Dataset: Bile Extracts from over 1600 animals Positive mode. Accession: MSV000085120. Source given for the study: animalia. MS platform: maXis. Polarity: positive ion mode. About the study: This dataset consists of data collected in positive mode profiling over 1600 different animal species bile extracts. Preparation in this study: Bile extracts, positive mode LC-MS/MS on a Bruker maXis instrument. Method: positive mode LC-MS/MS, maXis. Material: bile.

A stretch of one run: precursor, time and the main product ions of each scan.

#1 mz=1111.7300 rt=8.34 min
mz_values <- c(820.6263, 821.6223, 1111.7231, 226.9478, 822.6273, 274.0935, 821.5314, 642.5762, 818.6128, 1109.6483, 264.2681, 1068.7430, 336.0507, 292.1002, 476.1507, 1109.7324, 654.6154, 625.5828)
intensity_values <- c(100, 49, 42, 14, 11, 8, 8, 7, 6, 4, 4, 4, 4, 3, 3, 3, 3, 3)

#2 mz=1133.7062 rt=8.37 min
mz_values <- c(336.0671, 1133.7075, 337.0660, 226.9536, 226.0714, 619.5852, 600.5876, 236.2432, 820.6177, 132.9901, 618.6018, 158.9664, 844.6158, 274.0948, 618.5562, 1115.6791, 820.5602, 334.1103, 601.5472, 200.9548, 336.9137, 1130.7103)
intensity_values <- c(100, 13, 11, 9, 8, 8, 7, 7, 7, 6, 6, 6, 5, 5, 5, 5, 4, 4, 4, 3, 3, 3)

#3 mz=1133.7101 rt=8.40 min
mz_values <- c(336.0656, 226.9508, 337.0694, 1133.7074, 226.0747, 274.0934, 820.6304, 844.6382, 132.9865, 1115.6837, 618.5818, 236.2301, 336.9081, 821.6311, 158.9646, 600.5731, 1130.7489, 619.5930, 845.6238, 1115.6139, 352.9059, 334.0930, 846.6606, 846.6026, 488.8945, 436.8694, 838.6484)
intensity_values <- c(100, 21, 19, 19, 12, 10, 8, 7, 6, 6, 6, 6, 5, 5, 5, 5, 4, 4, 4, 4, 4, 4, 4, 4, 3, 3, 3)

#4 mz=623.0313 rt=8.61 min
mz_values <- c(540.0060, 623.0267, 393.9742, 477.9904, 455.9878, 558.0051, 475.9888, 415.9716, 413.9806, 351.9583, 226.9501, 340.3548, 200.9583, 331.9574, 353.9554, 216.9208, 457.9827, 411.9846, 541.0066, 269.9326, 289.9413, 311.2892, 311.9420, 331.9128, 395.9629, 274.9331, 349.9699, 352.9341)
intensity_values <- c(100, 87, 46, 39, 34, 32, 29, 28, 25, 17, 17, 16, 15, 15, 12, 12, 11, 10, 10, 10, 9, 9, 9, 9, 9, 8, 8, 8)

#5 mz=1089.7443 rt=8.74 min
mz_values <- c(236.2380, 618.5806, 600.5668, 274.0909, 619.5814, 601.5709, 237.2410, 292.1020, 224.2388, 588.5715, 254.2423, 264.2651, 780.6381, 602.5788, 226.9506, 589.5719, 219.2148, 620.5851, 167.0385, 600.4573, 618.4677, 601.4881, 781.6382, 275.0985, 256.0863, 590.5844, 183.1764, 603.5990)
intensity_values <- c(100, 95, 62, 49, 44, 25, 19, 17, 17, 17, 16, 14, 11, 10, 9, 9, 8, 7, 7, 6, 6, 6, 6, 5, 5, 5, 5, 5)

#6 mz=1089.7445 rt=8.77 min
mz_values <- c(618.5845, 236.2380, 600.5693, 274.0907, 619.5883, 601.5727, 292.1038, 780.6395, 237.2392, 254.2460, 588.5573, 264.2691, 620.5845, 224.2407, 226.9528, 589.5637, 602.5815, 167.0353, 275.0993, 219.2110, 618.4475, 382.3665, 781.6193, 601.4810, 265.2681, 250.2336, 619.4789, 336.9292)
intensity_values <- c(100, 96, 60, 53, 42, 24, 20, 19, 19, 18, 18, 14, 13, 11, 10, 10, 9, 7, 7, 7, 6, 5, 5, 5, 5, 5, 5, 4)

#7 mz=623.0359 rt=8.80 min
mz_values <- c(540.0125, 623.0353, 477.9927, 393.9731, 413.9835, 558.0235, 455.9906, 475.9981, 415.9718, 540.9921, 158.9614, 216.9177, 200.9584, 475.9804, 539.8649, 331.9542, 349.9597, 287.9485, 416.9543, 226.9552, 351.9563, 457.9818, 396.9663, 395.9619, 340.3503, 289.9277, 485.3552, 250.9209)
intensity_values <- c(100, 89, 42, 39, 34, 31, 31, 20, 20, 20, 19, 19, 18, 18, 17, 16, 14, 14, 14, 13, 13, 12, 12, 11, 11, 10, 10, 10)

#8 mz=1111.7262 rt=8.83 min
mz_values <- c(820.6263, 1111.7312, 821.6258, 822.6190, 226.9524, 821.5148, 430.9138, 821.4680, 314.0829, 1067.7400, 476.1222, 200.9495, 362.9138, 823.6140, 336.0814)
intensity_values <- c(100, 58, 50, 19, 18, 9, 6, 5, 5, 5, 5, 4, 4, 3, 3)

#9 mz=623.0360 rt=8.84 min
mz_values <- c(539.9998, 623.0335, 475.9894, 477.9933, 226.9489, 558.0122, 557.9835, 331.9503, 413.9739, 393.9705, 455.9949, 415.9690, 216.9096, 158.9677, 541.0122, 216.9290, 457.9910, 373.9620, 200.9427, 457.9618, 135.0094, 559.0259, 311.2977, 352.0365, 557.9280, 395.9538, 351.9726, 373.9373)
intensity_values <- c(100, 88, 42, 41, 33, 28, 26, 25, 23, 22, 15, 14, 13, 13, 13, 13, 12, 11, 11, 11, 10, 10, 9, 9, 9, 9, 9, 9)

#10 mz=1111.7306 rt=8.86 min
mz_values <- c(820.6312, 821.6296, 1111.7236, 226.9503, 822.6384, 274.0940, 476.1368, 822.5822, 314.0758, 362.9147, 430.9208, 336.0756, 1067.7321, 1068.7340, 820.4124, 200.9452, 158.9621, 702.8755, 642.5872)
intensity_values <- c(100, 55, 45, 15, 14, 9, 7, 6, 6, 5, 5, 4, 4, 4, 4, 4, 4, 3, 3)

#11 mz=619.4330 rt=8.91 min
mz_values <- c(619.4320, 540.0103, 558.0035, 558.0231, 477.9803, 475.9780, 455.9922, 125.9949, 393.9638, 413.9695, 218.9169, 331.9489, 269.9360, 415.9764, 541.0222, 204.9748, 371.9688, 216.9105, 457.9676, 351.9656, 226.9435, 617.5168, 354.9194, 455.9236, 354.9467, 228.9693, 200.9507, 557.9174)
intensity_values <- c(100, 58, 23, 22, 21, 18, 15, 13, 11, 11, 10, 10, 9, 9, 8, 8, 8, 7, 7, 7, 6, 6, 6, 6, 6, 5, 5, 5)

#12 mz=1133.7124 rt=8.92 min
mz_values <- c(336.0663, 1133.6991, 226.9492, 337.0694, 226.0617, 1115.7098, 132.9904, 188.0272, 1116.6775, 820.6167, 820.5543, 463.1949, 847.6357, 664.6277, 846.6077, 133.9848)
intensity_values <- c(100, 23, 16, 14, 8, 7, 7, 7, 6, 5, 4, 3, 3, 3, 3, 3)
